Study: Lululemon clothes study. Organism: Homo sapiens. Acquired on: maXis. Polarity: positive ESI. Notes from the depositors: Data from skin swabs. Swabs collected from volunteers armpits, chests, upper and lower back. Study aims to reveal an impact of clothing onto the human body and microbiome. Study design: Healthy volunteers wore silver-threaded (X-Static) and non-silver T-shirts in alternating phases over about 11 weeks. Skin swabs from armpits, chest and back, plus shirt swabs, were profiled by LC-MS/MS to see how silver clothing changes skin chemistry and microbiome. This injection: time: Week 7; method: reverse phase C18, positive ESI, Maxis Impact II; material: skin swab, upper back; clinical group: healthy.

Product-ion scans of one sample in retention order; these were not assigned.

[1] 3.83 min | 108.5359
87.002 29
89.509 34
98.511 100
99.535 25
108.537 28

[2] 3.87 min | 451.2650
107.049 83
110.068 67
129.056 69
157.083 74
167.089 57
171.100 69
182.967 62
187.114 69
191.090 71
199.095 67
227.123 64
233.116 62
251.167 60
253.122 71
265.143 67
285.067 67
291.094 81
293.119 69
332.302 95
337.858 83
339.125 62
374.852 64
389.777 69
391.253 100
396.993 69
406.303 64
430.201 60
433.267 67

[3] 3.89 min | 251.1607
107.082 6
123.040 8
131.000 15
151.152 7
173.088 8
198.913 8
206.091 18
209.951 12
211.009 9
221.092 3
227.925 10
227.961 6
230.056 10
231.038 10
232.937 8
233.950 9
234.121 11
234.959 13
251.161 100

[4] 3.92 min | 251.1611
99.075 14
127.111 11
133.099 16
177.906 20
179.044 16
193.094 19
198.927 20
211.142 9
214.917 13
227.955 11
233.117 5
233.174 13
234.949 20
243.137 24
251.161 100

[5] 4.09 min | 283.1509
139.113 30
152.074 34
160.080 56
177.059 25
189.944 12
224.203 19
227.042 18
232.105 28
249.148 16
261.050 24
265.253 34
268.147 30
276.995 5
283.152 100

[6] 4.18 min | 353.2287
101.063 13
180.037 11
184.067 10
204.143 13
223.092 12
229.027 14
243.162 15
258.886 12
261.220 7
263.058 11
267.196 14
268.898 10
269.928 9
288.970 14
289.079 11
291.195 11
307.111 13
311.190 13
320.077 12
334.182 9
334.681 8
335.180 18
349.114 9
349.140 7
351.179 12
351.216 14
353.231 100

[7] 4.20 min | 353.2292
105.070 17
164.075 21
191.115 15
211.115 15
219.148 17
244.135 8
257.120 15
269.921 18
277.117 13
287.189 6
291.083 14
305.142 20
308.260 15
335.957 20
340.895 30
351.167 13
351.217 31
351.257 18
353.229 100

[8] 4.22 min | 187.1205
157.100 10
161.010 17
187.122 100

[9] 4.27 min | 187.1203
108.957 13
134.941 18
187.120 100

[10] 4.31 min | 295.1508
146.066 17
153.021 16
159.111 21
168.105 10
184.032 15
207.118 22
208.166 13
209.121 8
233.022 16
239.062 7
245.066 12
247.069 15
247.871 8
270.104 18
272.075 7
278.209 16
283.080 11
289.973 9
291.107 12
293.179 21
295.152 100

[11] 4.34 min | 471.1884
165.113 10
168.105 10
180.071 11
209.015 12
227.058 13
227.128 14
237.021 11
239.092 11
241.077 12
245.072 19
246.087 12
254.905 12
263.079 39
264.067 14
271.074 14
282.102 14
283.084 16
301.094 21
317.159 15
319.107 20
320.676 14
336.139 12
352.139 12
367.700 11
385.198 12
415.163 11
469.273 12
471.193 100

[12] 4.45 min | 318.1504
98.969 9
111.083 13
143.109 12
144.032 14
153.028 14
182.031 12
189.002 12
191.040 14
200.044 44
209.049 10
234.093 14
237.034 11
244.125 12
246.146 17
249.101 12
254.918 9
257.203 9
261.075 12
279.037 17
281.069 9
283.120 12
290.133 11
298.885 12
308.386 16
309.951 9
310.147 10
316.280 14
318.151 100

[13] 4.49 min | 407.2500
99.059 15
101.059 12
121.037 14
139.049 27
156.078 11
182.084 9
199.098 12
216.963 9
238.874 10
254.873 14
257.072 14
262.122 15
292.900 16
293.180 11
296.822 11
326.846 11
344.179 10
369.228 14
369.875 13
370.232 13
370.887 13
372.304 17
387.233 11
387.261 12
389.242 11
404.183 12
405.233 12
407.253 100

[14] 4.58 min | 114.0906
113.061 25
114.091 100
114.109 33

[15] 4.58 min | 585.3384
79.016 14
109.104 17
133.064 18
199.146 15
202.105 36
216.123 51
217.123 18
225.176 17
227.131 14
298.200 13
303.866 13
324.214 18
325.217 16
371.216 42
372.224 21
375.253 14
391.213 13
397.235 13
451.067 14
476.932 16
486.873 17
496.455 14
507.911 13
511.035 15
512.950 15
548.491 14
583.314 14
585.337 100

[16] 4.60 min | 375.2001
97.100 15
111.081 11
113.060 100
113.088 12
114.064 23
114.082 12
115.009 5
158.090 9
159.001 8
185.120 11
227.117 8
271.136 6
286.107 5
291.151 15
302.882 11
309.145 5
310.168 8
342.261 7
367.241 8
368.101 12
373.222 27

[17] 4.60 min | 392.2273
89.875 5
113.012 3
113.060 100
113.083 8
114.064 21
186.986 3
202.110 7
207.081 5
221.154 4
223.131 3
227.075 4
250.225 4
281.140 3
289.858 4
312.924 4
316.865 3
340.667 3
346.162 3
354.291 4
355.683 6
376.191 5
392.226 24

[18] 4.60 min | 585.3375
117.045 20
159.056 17
177.099 17
191.074 25
216.092 22
216.125 76
217.126 20
225.113 20
239.105 17
267.170 17
283.096 18
314.194 23
319.109 20
323.851 23
328.198 26
333.039 20
342.054 19
348.069 23
365.336 23
371.214 29
402.703 20
479.802 24
494.315 23
500.791 22
581.986 23
583.356 18
583.538 31
585.340 100

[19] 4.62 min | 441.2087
105.063 3
140.128 3
151.079 2
177.115 2
183.978 2
188.109 2
211.087 3
215.063 3
219.103 2
221.139 2
229.075 2
239.083 3
240.252 2
244.175 3
283.150 2
293.241 2
355.175 3
356.172 3
371.179 3
381.229 2
402.987 2
403.291 2
408.020 3
413.465 3
420.091 2
439.221 2
439.258 2
441.208 100

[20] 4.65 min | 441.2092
108.936 9
179.108 12
189.113 12
213.128 10
240.240 15
244.066 9
252.159 10
255.083 11
271.113 12
310.179 8
318.281 15
321.879 11
341.281 8
353.096 10
355.165 12
357.299 11
369.141 11
377.084 9
385.214 8
392.964 15
400.261 14
415.215 10
421.284 9
422.147 12
435.774 17
439.234 20
439.272 12
441.214 100

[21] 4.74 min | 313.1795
125.094 9
125.134 10
137.061 8
149.039 13
163.001 14
198.989 15
202.111 7
235.076 13
245.141 9
249.152 4
253.074 13
255.087 10
255.965 15
269.110 10
284.093 11
292.131 11
293.088 17
295.154 12
295.223 13
297.139 11
305.149 18
313.183 100

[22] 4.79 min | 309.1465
107.047 25
127.075 19
133.062 22
136.007 28
157.862 22
161.904 25
162.066 23
162.203 22
174.069 25
174.159 20
175.080 23
181.094 25
183.190 22
187.141 18
191.093 25
203.102 20
216.077 18
229.094 26
236.075 19
236.856 23
248.102 21
255.102 17
265.223 17
287.874 21
290.899 22
292.908 30
307.156 17
309.144 100

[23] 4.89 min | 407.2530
101.059 29
107.104 25
121.038 18
121.104 18
122.026 23
126.087 22
139.055 20
208.106 17
209.049 24
239.133 16
275.135 26
291.087 18
291.209 21
311.240 20
329.076 18
345.285 15
348.037 21
360.167 17
387.465 29
388.289 15
388.893 15
389.250 35
390.243 17
397.355 21
405.182 16
405.223 25
405.703 18
407.254 100

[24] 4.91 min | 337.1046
79.055 32
112.087 33
177.043 20
212.074 15
216.063 24
223.089 15
225.107 34
228.063 21
241.076 23
245.075 16
277.014 23
281.069 25
289.224 10
303.188 15
309.226 21
319.166 37
335.187 17
335.212 22
337.103 100

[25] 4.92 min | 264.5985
95.074 18
105.070 31
107.084 19
133.066 100
135.080 27
137.140 28
171.147 21
177.056 24
189.113 17
191.016 20
192.099 18
203.026 37
220.950 19
221.034 22
225.042 37
229.035 24
233.043 23
235.057 27
235.204 23
239.052 23
244.095 28
244.729 24
245.185 25
246.993 23
249.076 24
253.087 28
254.013 27
262.071 24

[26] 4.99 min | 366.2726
93.040 21
97.096 17
109.065 16
109.096 22
110.074 25
113.065 17
125.096 20
155.164 17
156.051 21
156.077 56
157.120 21
161.089 18
170.086 25
180.058 24
204.017 23
204.140 18
212.118 19
235.042 18
248.121 26
261.140 18
287.078 16
320.131 24
329.852 17
347.275 19
348.253 40
349.263 18
357.857 24
366.275 100

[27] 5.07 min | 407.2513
95.051 14
99.047 19
113.050 14
121.040 36
129.052 15
130.051 14
138.021 15
147.074 16
179.068 14
222.091 14
241.076 15
248.997 15
249.126 15
256.938 19
259.113 15
267.205 17
286.063 14
297.173 16
307.104 14
307.159 15
330.250 16
346.859 19
369.167 14
375.876 16
389.248 48
390.259 20
395.185 21
407.251 100

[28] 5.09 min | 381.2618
101.061 23
119.089 23
159.076 12
210.107 20
231.050 18
236.173 21
243.035 13
251.092 12
255.087 17
295.082 20
295.195 18
303.190 16
309.180 16
324.152 18
330.388 18
340.965 22
345.196 15
359.184 14
361.191 16
361.964 14
362.206 17
363.158 15
363.249 14
364.183 18
374.721 21
375.967 12
379.113 14
381.260 100

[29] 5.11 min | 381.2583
95.006 28
99.047 13
109.107 21
175.033 12
206.094 14
209.046 11
212.106 20
215.256 4
225.149 9
236.118 14
245.063 16
251.076 21
263.091 19
266.181 9
282.019 20
306.371 22
323.160 13
334.877 13
350.340 17
359.245 17
363.143 14
379.241 10
381.260 100

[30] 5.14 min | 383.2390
139.137 30
139.167 30
140.120 26
151.027 60
192.113 64
196.072 43
220.000 17
226.169 26
245.072 43
274.118 43
320.219 34
326.270 30
337.093 51
348.203 11
351.652 42
355.112 38
359.169 34
365.168 55
373.350 45
381.216 64
381.256 100

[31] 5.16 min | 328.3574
155.070 7
155.144 8
202.124 4
229.126 5
261.043 5
264.270 6
282.885 4
283.190 7
285.103 5
293.213 4
305.973 6
306.137 6
310.073 7
311.182 5
316.906 5
326.334 5
328.357 100

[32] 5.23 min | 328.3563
125.103 7
130.048 7
148.061 5
149.073 6
151.117 6
167.037 7
195.178 1
203.122 4
209.143 3
213.041 3
235.209 13
238.022 4
256.957 5
257.110 7
265.223 4
268.267 2
277.223 6
283.113 4
301.074 3
306.911 4
309.667 8
310.084 4
310.178 4
313.107 6
326.353 4
326.378 3
326.688 4
328.356 100

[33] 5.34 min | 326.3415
77.096 7
109.067 9
109.098 6
140.116 6
159.111 8
233.186 5
234.197 7
253.106 5
254.873 7
260.995 10
268.268 5
284.052 5
292.226 6
292.904 6
292.948 6
295.062 8
298.165 10
300.181 5
311.056 4
324.334 4
326.341 100

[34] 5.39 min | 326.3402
83.016 7
97.098 8
107.071 6
109.138 4
121.097 5
141.091 7
171.173 4
219.213 6
223.098 6
229.078 6
234.255 6
235.198 5
263.084 4
280.255 4
281.273 4
311.117 6
323.328 3
326.342 100

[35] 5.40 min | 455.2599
119.048 12
119.085 13
173.130 18
180.122 12
195.189 24
199.146 12
213.114 14
220.911 20
227.033 14
239.142 14
242.203 17
251.104 11
278.219 17
290.886 20
301.231 10
313.185 12
321.183 19
341.212 14
361.104 14
375.238 15
397.164 11
433.234 12
436.204 17
437.247 15
438.281 10
453.202 17
453.242 10
455.265 100

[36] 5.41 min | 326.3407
99.076 7
105.070 6
183.104 6
213.082 5
235.757 2
245.071 9
263.074 7
263.174 5
268.261 5
273.186 4
277.157 7
281.263 6
283.750 8
285.174 6
291.165 4
310.681 3
320.166 8
326.342 100

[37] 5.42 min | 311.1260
93.071 21
102.984 16
112.074 21
142.921 14
142.937 16
202.102 15
218.067 19
227.069 16
241.117 20
242.182 10
268.259 17
277.224 20
283.780 15
292.173 25
292.887 22
294.176 22
295.873 19
309.166 8
311.128 100

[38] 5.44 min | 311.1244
105.072 17
139.080 13
142.937 27
143.140 3
174.088 21
187.007 16
191.178 13
199.072 19
227.075 16
243.103 15
251.208 16
265.217 10
268.262 11
271.080 12
274.907 12
295.017 12
295.082 11
304.134 19
309.131 9
309.162 14
309.204 8
311.125 100

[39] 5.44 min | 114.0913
86.061 19
114.091 100

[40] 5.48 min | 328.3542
106.050 16
109.098 9
113.059 21
154.803 14
176.096 22
201.079 19
205.012 8
245.066 9
275.185 24
288.893 24
294.057 23
305.898 15
307.177 28
308.908 16
311.131 17
311.204 10
312.129 8
326.275 17
326.341 100

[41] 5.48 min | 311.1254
117.071 19
142.928 14
152.050 28
163.148 14
167.110 13
169.126 17
186.135 12
193.125 13
194.906 12
200.075 19
201.045 17
215.110 10
215.131 16
227.072 14
260.722 17
263.149 16
268.256 14
290.903 19
293.177 16
293.999 20
309.212 21
309.251 13
311.128 100

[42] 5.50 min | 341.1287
106.050 26
124.063 19
154.936 29
172.941 40
190.954 24
192.877 19
208.980 14
226.101 21
237.245 16
241.148 20
246.868 12
261.175 16
275.194 22
279.180 15
296.154 22
299.212 26
300.170 16
306.211 18
307.254 15
308.865 23
317.185 19
323.114 43
323.253 16
324.191 14
327.138 19
339.144 17
339.252 22
341.126 100

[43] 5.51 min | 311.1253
110.978 12
117.116 12
142.940 42
159.104 12
160.049 16
165.161 16
169.064 14
169.098 24
171.191 14
216.271 4
228.075 8
241.080 11
277.094 16
278.069 14
293.211 14
309.093 14
309.205 15
309.292 20
311.125 100

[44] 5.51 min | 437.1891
123.084 20
184.884 10
189.111 20
251.076 19
272.200 18
285.124 22
285.218 22
302.258 17
302.888 17
303.110 12
312.706 25
320.202 16
321.215 19
328.844 14
341.131 16
343.179 30
349.233 12
356.705 27
373.238 14
374.266 21
385.839 12
415.204 19
417.272 12
422.102 21
435.238 26
435.274 30
437.193 100

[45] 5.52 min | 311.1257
141.127 13
142.916 10
142.937 21
156.141 7
170.151 11
195.095 7
200.083 17
203.143 10
210.936 12
211.168 10
231.205 12
235.164 14
235.210 7
259.126 10
268.128 14
268.276 11
277.214 13
285.151 20
293.170 16
293.252 15
293.972 4
295.230 8
296.223 7
302.858 7
309.131 16
309.202 10
311.128 100

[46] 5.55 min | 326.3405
93.069 13
107.098 9
121.102 11
129.054 13
142.935 10
161.132 9
167.107 5
174.141 11
187.223 10
189.114 13
203.174 10
227.054 8
260.922 11
291.182 12
293.174 10
293.211 11
307.115 10
307.265 14
311.131 8
311.261 8
313.143 13
324.332 6
326.345 100

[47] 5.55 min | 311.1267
129.079 19
142.941 18
142.948 26
142.969 17
191.046 17
261.060 14
263.088 22
268.262 37
277.191 18
277.217 14
292.097 9
293.283 24
295.234 17
309.128 11
311.128 100

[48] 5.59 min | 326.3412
125.096 4
129.074 7
147.120 6
177.094 4
179.145 5
191.143 5
203.185 4
208.873 4
219.210 4
223.235 5
257.139 7
257.733 4
258.825 5
260.050 1
266.184 5
266.909 5
275.072 5
291.087 5
304.113 3
307.170 4
309.205 3
310.161 3
311.140 4
313.146 6
319.095 4
321.101 4
326.343 100

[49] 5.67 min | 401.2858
99.078 9
125.058 9
125.101 8
130.042 7
162.132 7
188.142 11
225.849 12
231.141 13
240.097 9
241.144 7
259.158 9
262.132 7
273.130 6
273.186 8
278.146 13
283.156 8
287.168 7
300.153 11
307.114 7
321.079 9
328.281 8
360.884 9
374.435 11
381.233 7
393.189 8
399.266 7
399.313 8
401.287 100

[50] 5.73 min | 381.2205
91.057 15
133.085 12
147.113 13
159.076 15
191.027 8
222.192 11
230.941 8
239.148 13
269.960 11
272.170 11
288.195 9
322.279 9
328.281 10
341.119 9
350.213 11
352.995 13
358.708 15
359.071 11
359.139 16
363.249 27
364.130 10
365.276 15
370.190 10
379.101 9
379.136 8
379.213 15
379.295 11
381.225 100

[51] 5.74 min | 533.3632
117.068 16
157.085 13
174.127 16
187.152 13
191.024 16
197.102 14
200.097 17
209.118 11
248.991 12
277.140 13
287.057 17
293.210 15
304.012 17
307.156 14
347.167 13
359.218 15
384.998 17
402.260 13
407.200 12
413.266 17
415.228 13
494.332 19
506.583 11
508.409 13
515.162 11
531.328 17
531.375 20
533.369 100
